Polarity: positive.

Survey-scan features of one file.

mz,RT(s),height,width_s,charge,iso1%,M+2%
320.980,34,3.0e3,3,-,-,-
315.021,34,2.7e3,2,-,-,-
408.972,34,2.6e3,2,-,-,-
302.968,34,8.7e3,3,1,8,-
145.134,34,7.1e3,2,-,-,-
167.511,34,4.9e3,3,-,-,-
134.117,34,1.4e4,3,-,-,-
271.687,34,4.8e3,2,-,-,-
96.045,34,3.1e3,2,-,-,-
337.053,34,3.1e3,2,-,-,-
135.028,35,4.1e3,3,-,-,-
87.025,35,2.6e3,2,-,-,-
439.008,35,2.6e3,3,-,-,-
330.071,35,2.6e3,3,-,-,-
401.063,35,3.6e3,2,-,-,-
179.048,35,3.1e3,3,-,-,-
482.076,35,2.9e3,2,-,-,-
328.536,35,2.5e3,2,-,-,-
272.967,36,1.7e4,3,-,-,-
374.027,36,1.6e4,2,-,-,-
409.000,36,1.5e4,2,1,11,-
311.030,36,1.2e4,2,1,18,-
300.007,36,9.5e3,3,-,-,-
156.020,36,7.9e3,2,2,17,-
120.019,36,5.7e3,3,-,-,-
341.057,36,3.8e3,2,1,33,-
288.027,36,3.5e3,2,-,-,-
292.001,36,3.2e3,2,-,-,-
327.001,36,2.8e3,2,-,-,-
237.989,36,1.7e4,3,-,-,-
499.025,36,1.1e4,3,-,-,-
295.064,36,1.1e4,3,-,-,-
117.519,36,9.3e3,3,-,-,-
236.970,36,9.1e3,3,-,-,-
108.513,36,4.1e3,3,-,-,-
126.524,36,4.1e3,3,-,-,-
94.040,36,3.0e3,3,-,-,-
280.037,36,2.7e3,3,-,-,-
234.134,36,1.5e4,3,1,10,-
239.009,36,6.4e3,3,-,-,-
481.017,36,3.0e3,2,-,-,-
350.955,36,2.6e3,3,-,-,-
362.992,37,3.7e3,5,-,-,-
213.014,38,7.1e3,4,-,-,-
258.943,38,4.0e3,5,-,-,-
390.984,38,3.1e3,4,-,-,-
422.027,38,1.1e4,4,-,-,-
347.023,38,9.8e3,5,-,-,-
404.015,38,9.7e3,4,-,-,-
229.155,38,1.0e4,3,-,-,-
108.538,38,3.0e3,2,-,-,-
112.978,38,3.0e3,10,-,-,-
460.965,38,2.9e3,4,-,-,-
255.945,39,3.6e3,2,-,-,-
282.119,40,1.6e4,3,1,11,-
150.077,40,6.2e3,3,-,-,-
428.286,40,3.5e3,3,1,25,-
223.032,41,1.6e4,4,-,-,-
250.093,41,9.2e3,5,-,-,-
269.529,41,7.8e3,3,2,23,-
296.032,41,4.6e3,4,-,-,-
158.154,41,3.9e3,3,1,13,-
320.944,41,3.8e3,5,-,-,-
125.517,41,3.4e3,3,-,-,-
130.049,41,1.3e4,4,-,-,-
370.051,41,7.0e3,4,1,12,-
255.003,41,6.0e3,5,-,-,-
202.518,41,5.5e3,4,-,-,-
296.027,41,4.8e3,4,-,-,-
288.962,41,4.0e3,3,-,-,-
278.020,41,3.8e3,3,-,-,-
193.514,41,3.1e3,3,-,-,-
427.044,41,2.6e3,5,-,-,-
290.135,41,7.6e3,4,1,14,-
273.041,41,5.7e3,3,-,-,-
445.054,41,4.4e3,5,-,-,-
211.522,41,2.9e3,8,-,-,-
241.156,42,1.2e4,4,1,15,-
227.066,44,9.2e3,6,-,-,-
221.002,44,2.8e3,4,-,-,-
112.007,44,2.8e3,66,-,-,-
218.980,44,3.6e3,9,-,-,-
345.029,45,5.5e3,11,-,-,-
169.044,45,3.3e3,15,-,-,-
236.073,45,1.0e4,3,-,-,-
255.945,46,5.4e3,6,-,-,-
156.041,46,3.3e3,27,-,-,-
274.965,46,2.8e3,4,-,-,-
118.122,47,5.3e3,14,-,-,-
165.048,47,3.4e3,11,-,-,-
236.070,47,1.1e4,13,-,-,-
173.001,47,4.0e3,16,-,-,-
218.980,48,2.8e3,6,-,-,-
206.048,48,4.8e3,6,-,-,-
257.979,48,5.7e3,4,-,-,-
412.980,49,5.9e3,5,1,20,-
380.995,49,5.6e3,5,-,-,-
309.998,49,4.6e3,8,-,-,-
291.987,49,3.6e3,9,-,-,-
397.005,49,2.8e3,6,-,-,-
386.044,49,5.6e3,9,1,19,-
181.025,49,5.4e3,4,-,-,-
323.545,49,4.5e3,4,2,34,-
171.534,49,1.5e4,6,-,-,-
347.036,49,7.1e3,6,-,-,-
388.064,49,4.9e3,6,-,-,-
135.030,49,4.7e3,7,-,-,-
405.055,49,3.9e3,4,-,-,-
495.027,49,2.5e3,4,-,-,-
402.010,50,6.2e3,10,-,-,-
264.048,50,5.7e3,3,-,-,-
424.100,50,4.9e3,9,1,22,-
213.509,50,2.8e3,6,-,-,-
297.106,50,2.6e3,5,-,-,-
495.036,50,2.6e3,4,-,-,-
313.051,50,1.2e4,5,1,23,-
162.529,50,8.4e3,5,2,14,-
346.020,50,7.0e3,6,-,-,-
210.019,50,4.7e3,5,-,-,-
192.007,50,4.4e3,5,-,-,-
180.539,50,4.3e3,6,-,-,-
196.986,50,3.8e3,6,-,-,-
231.082,50,4.7e3,3,-,-,-
573.096,50,3.3e3,3,1,26,-
281.044,51,2.6e3,3,-,-,-
251.084,51,5.3e3,4,-,-,-
301.075,51,2.9e3,8,-,-,-
464.096,51,1.1e4,3,1,18,-
342.060,51,2.9e3,3,-,-,-
583.081,51,2.7e3,4,-,-,-
283.024,51,1.0e4,5,-,-,-
204.061,52,1.2e4,4,-,-,-
401.101,52,1.0e4,3,-,-,-
317.998,52,8.2e3,4,-,-,-
121.064,52,6.6e3,4,-,-,-
220.026,52,8.0e3,5,-,-,-
118.065,52,7.5e3,3,-,-,-
367.998,52,2.5e3,5,-,-,-
349.985,52,5.0e3,4,-,-,-
485.054,52,2.9e3,3,-,-,-
257.975,53,4.4e3,3,-,-,-
230.184,53,3.4e3,3,-,-,-
230.187,53,3.5e3,3,-,-,-
255.003,53,2.7e3,2,-,-,-
324.075,54,2.7e3,3,-,-,-
360.025,54,6.5e3,5,1,16,-
202.038,54,4.4e3,3,-,-,-
304.066,54,4.1e3,6,-,-,-
240.972,54,3.0e3,4,-,-,-
322.076,55,9.5e3,5,1,15,-
344.059,55,9.3e3,5,-,-,-
173.030,55,5.4e3,2,-,-,-
180.517,55,3.0e3,5,-,-,-
189.521,55,3.0e3,6,-,-,-
247.051,55,3.2e3,3,-,-,-
419.058,55,3.2e3,5,-,-,-
86.096,55,1.6e4,3,-,-,-
233.043,55,3.2e3,1,-,-,-
272.960,56,5.8e3,4,-,-,-
276.072,56,2.6e3,7,-,-,-
118.122,58,4.4e3,6,-,-,-
387.215,58,3.6e3,5,2,46,-
173.001,58,3.2e3,1,-,-,-
255.000,58,3.2e3,6,-,-,-
258.130,58,2.9e3,7,-,-,-
257.979,58,7.2e3,7,-,-,-
409.198,58,5.7e3,4,2,47,-
176.038,58,1.4e4,4,-,-,-
159.149,58,8.4e3,2,-,-,-
279.092,59,7.6e3,56,-,-,-
229.087,60,4.8e3,4,-,-,-
403.102,60,2.5e3,4,-,-,-
242.559,60,2.5e3,3,-,-,-
275.090,60,9.2e3,3,-,-,-
234.065,60,8.1e3,4,-,-,-
233.043,60,6.0e3,3,-,-,-
399.111,60,5.8e3,3,-,-,-
292.083,60,4.0e3,2,-,-,-
259.114,60,3.3e3,3,-,-,-
265.113,60,2.8e3,4,2,26,-
238.036,60,2.6e3,4,-,-,-
301.143,60,1.6e4,3,-,-,-
347.149,60,1.5e4,3,1,17,-
432.238,60,1.3e4,3,-,-,-
319.153,60,1.0e4,2,-,-,-
470.184,60,7.9e3,3,1,19,-
200.076,60,6.1e3,4,-,-,-
360.180,60,5.4e3,3,-,-,-
364.139,60,3.7e3,2,-,-,-
454.216,60,3.2e3,3,-,-,-
317.114,60,3.1e3,2,-,-,-
488.196,60,2.6e3,3,-,-,-
300.006,61,6.8e3,5,-,-,-
421.563,61,4.9e3,4,2,46,-
331.173,61,2.8e3,3,-,-,-
429.551,61,6.8e3,4,2,35,-
359.041,61,4.2e3,4,-,-,-
170.064,61,4.2e3,7,-,-,-
787.018,61,3.3e3,6,-,-,-
506.088,61,2.6e3,4,-,-,-
198.942,61,1.5e4,2,-,-,-
194.156,61,1.2e4,2,-,-,-
276.069,61,1.2e4,2,-,-,-
88.023,61,9.7e3,1,-,-,-
280.099,61,8.5e3,2,-,-,-
231.909,61,8.1e3,2,-,-,-
151.034,61,6.8e3,1,-,-,-
432.554,61,3.5e3,3,-,-,-
256.949,61,3.2e3,3,-,-,-
673.083,62,9.2e3,5,1,31,17
613.412,62,1.4e4,3,-,-,-
689.049,62,9.9e3,5,-,-,-
667.075,62,6.0e3,5,1,21,16
242.562,62,5.3e3,4,-,-,-
328.053,62,5.0e3,4,2,25,-
749.071,62,4.5e3,5,1,24,-
662.089,62,4.4e3,4,2,59,-
666.071,62,3.6e3,5,-,-,-
231.042,62,2.8e3,4,-,-,-
317.544,62,2.7e3,5,-,-,-
467.089,62,2.6e3,4,-,-,-
538.125,63,1.5e4,4,1,20,12
334.042,63,1.1e4,5,2,27,-
307.400,63,8.7e3,3,-,-,-
319.067,63,7.9e3,3,-,-,-
670.076,63,6.7e3,4,2,44,-
217.707,63,5.9e3,6,-,-,-
447.056,63,3.8e3,4,3,57,-
356.018,63,3.3e3,7,2,34,-
681.066,63,3.0e3,4,2,64,-
643.115,63,2.8e3,4,2,73,-
257.076,63,2.8e3,3,-,-,-
353.016,63,9.6e3,5,2,30,-
409.082,63,8.4e3,4,1,15,16
338.041,63,7.5e3,7,2,35,-
269.566,63,6.2e3,4,2,29,-
327.557,63,5.5e3,4,-,-,-
394.014,63,5.2e3,6,2,36,-
651.606,63,4.5e3,5,1,31,-
364.004,63,4.2e3,6,2,32,-
387.007,63,4.0e3,6,2,34,-
335.043,63,2.9e3,5,-,-,-
261.537,63,2.9e3,2,-,-,-
405.001,63,2.8e3,9,2,41,-
329.052,63,2.7e3,6,2,40,-
275.569,63,1.2e4,5,-,-,-
379.017,63,3.9e3,4,2,31,-
347.027,63,3.8e3,6,2,29,-
248.152,63,3.8e3,2,-,-,-
412.988,63,4.7e3,9,2,35,-
165.048,63,4.5e3,46,-,-,-
393.520,63,2.7e3,4,-,-,-
258.130,66,3.4e3,6,-,-,-
195.963,66,5.6e3,27,-,-,-
189.007,66,3.5e3,3,-,-,-
241.156,66,5.5e3,20,-,-,-
154.990,67,6.9e3,155,-,-,-
145.001,67,4.1e3,32,-,-,-
375.225,67,2.8e3,5,-,-,-
258.133,68,3.5e3,5,-,-,-
236.992,68,2.8e3,3,-,-,-
271.154,68,4.9e3,3,-,-,-
158.962,69,4.5e3,22,-,-,-
182.985,69,2.7e3,58,-,-,-
316.052,69,4.0e3,53,-,-,-
311.122,70,4.4e3,5,-,-,-
257.979,70,1.0e4,8,-,-,-
128.951,71,1.3e4,180,-,-,-
130.967,71,8.8e3,80,-,-,-
485.196,71,2.6e3,6,1,21,-
159.969,71,1.3e4,77,-,-,-
275.984,71,2.8e3,3,-,-,-
280.092,72,2.7e3,6,-,-,-
308.954,73,2.8e3,9,-,-,-
290.086,75,1.6e4,5,1,13,-
257.072,75,5.4e3,5,-,-,-
272.933,75,3.8e3,12,-,-,-
257.069,75,4.6e3,6,2,27,-
513.131,75,3.7e3,6,1,21,-
279.096,76,5.0e3,4,-,-,-
348.069,77,1.6e4,5,1,14,-
258.133,77,2.9e3,8,-,-,-
223.032,77,2.6e3,3,-,-,-
236.989,77,2.8e3,3,-,-,-
173.001,77,4.0e3,31,-,-,-
236.992,77,3.2e3,4,-,-,-
221.093,77,2.9e3,4,-,-,-
218.148,78,9.1e3,2,-,-,-
231.907,79,3.6e3,3,-,-,-
218.974,80,2.6e3,2,-,-,-
239.969,80,4.2e3,13,-,-,-
263.928,80,2.8e3,24,-,-,-
241.999,80,2.7e3,4,-,-,-
271.916,80,2.6e3,3,-,-,-
218.151,81,8.2e3,7,-,-,-
308.957,81,3.3e3,10,-,-,-
257.979,81,1.2e4,37,-,-,-
289.926,81,5.6e3,49,-,-,-
274.965,81,4.6e3,27,-,-,-
380.110,81,9.0e3,5,1,22,7
357.078,81,3.3e3,39,-,-,-
110.008,82,1.5e4,76,-,-,-
255.000,82,4.3e3,19,-,-,-
279.907,82,3.0e3,22,-,-,-
236.992,82,2.9e3,2,-,-,-
325.919,82,2.9e3,49,-,-,-
282.907,82,2.7e3,10,1,21,-
255.945,82,9.9e3,20,-,-,-
272.933,82,4.1e3,11,-,-,-
220.023,83,1.1e4,20,-,-,-
216.089,85,2.8e3,3,-,-,-
258.130,86,4.0e3,10,-,-,-
322.054,87,1.0e4,8,-,-,-
386.062,87,3.0e3,6,-,-,-
135.030,88,8.5e3,5,-,-,-
368.051,88,7.7e3,6,-,-,-
412.076,88,1.3e4,6,-,-,-
154.021,88,5.1e3,6,2,16,-
337.061,88,4.4e3,6,1,29,-
159.027,88,1.5e4,8,-,-,-
119.035,88,9.4e3,6,-,-,-
193.004,88,9.0e3,7,-,-,-
638.112,88,6.4e3,4,1,24,9
237.989,88,5.6e3,7,-,-,-
205.021,88,4.7e3,7,1,22,20
388.041,88,4.5e3,7,-,-,-
239.013,88,2.8e3,3,-,-,-
499.992,88,2.8e3,3,-,-,-
183.540,88,2.8e3,6,-,-,-
422.102,88,2.7e3,3,2,37,-
371.051,89,1.5e4,6,1,18,-
429.067,89,1.1e4,7,-,-,-
229.155,89,8.0e3,6,1,12,-
269.086,89,7.7e3,6,-,-,-
621.119,89,6.8e3,4,1,33,-
370.028,89,5.3e3,6,-,-,-
369.012,89,4.0e3,6,-,-,-
258.133,89,3.9e3,2,-,-,-
396.101,89,3.4e3,7,1,30,-
499.984,89,2.9e3,5,-,-,-
482.997,89,8.1e3,7,1,18,-
413.087,89,3.5e3,7,1,26,-
258.130,91,3.6e3,4,-,-,-
141.001,91,1.7e4,1,-,-,-
77.039,91,1.1e4,1,-,-,-
163.029,91,1.0e4,1,-,-,-
299.050,91,1.0e4,3,-,-,-
88.024,91,8.4e3,24,-,-,-
220.876,91,7.0e3,2,-,-,-
231.908,91,6.7e3,21,-,-,-
100.111,91,5.6e3,2,-,-,-
368.846,91,5.3e3,2,-,-,-
280.096,91,4.7e3,3,-,-,-
86.096,91,3.5e3,2,-,-,-
101.950,91,3.3e3,23,-,-,-
250.940,91,2.7e3,1,-,-,-
132.903,91,2.7e3,75,-,-,-
228.933,91,2.5e3,1,-,-,-
200.995,92,2.7e3,52,-,-,-
255.000,92,3.4e3,6,-,-,-
236.992,92,2.8e3,3,-,-,-
275.990,93,2.7e3,3,-,-,-
130.017,93,4.1e3,48,-,-,-
239.969,93,3.7e3,3,-,-,-
283.165,93,1.4e4,7,-,-,-
282.907,95,2.7e3,21,-,-,-
172.999,95,3.3e3,3,-,-,-
216.089,95,2.9e3,4,-,-,-
279.096,97,4.8e3,2,-,-,-
218.974,97,2.6e3,10,-,-,-
145.001,98,4.9e3,45,-,-,-
263.928,98,2.8e3,9,-,-,-
279.907,99,2.8e3,18,-,-,-
158.962,100,4.3e3,8,-,-,-
338.948,100,3.6e3,47,-,-,-
236.986,100,3.0e3,11,-,-,-
241.999,100,2.6e3,3,-,-,-
215.092,100,6.6e3,90,-,-,-
308.954,101,3.5e3,19,-,-,-
195.962,101,4.6e3,22,-,-,-
185.560,101,3.9e3,52,-,-,-
357.079,101,3.3e3,19,-,-,-
290.086,102,3.8e3,6,-,-,-
255.000,102,4.7e3,14,-,-,-
306.059,102,2.7e3,4,-,-,-
220.023,103,1.3e4,22,-,-,-
108.537,103,4.9e3,50,-,-,-
344.875,103,2.6e3,14,-,-,-
257.975,103,1.4e4,7,-,-,-
160.987,103,1.5e4,51,-,-,-
290.944,103,1.2e4,48,-,-,-
118.123,103,9.2e3,48,-,-,-
204.045,103,4.2e3,24,-,-,-
275.984,103,2.9e3,4,-,-,-
187.056,104,1.3e4,51,-,-,-
162.008,104,6.1e3,52,-,-,-
291.964,104,3.6e3,48,-,-,-
79.018,105,1.1e4,52,-,-,-
334.026,105,8.7e3,3,1,6,-
382.517,105,2.9e3,4,2,37,-
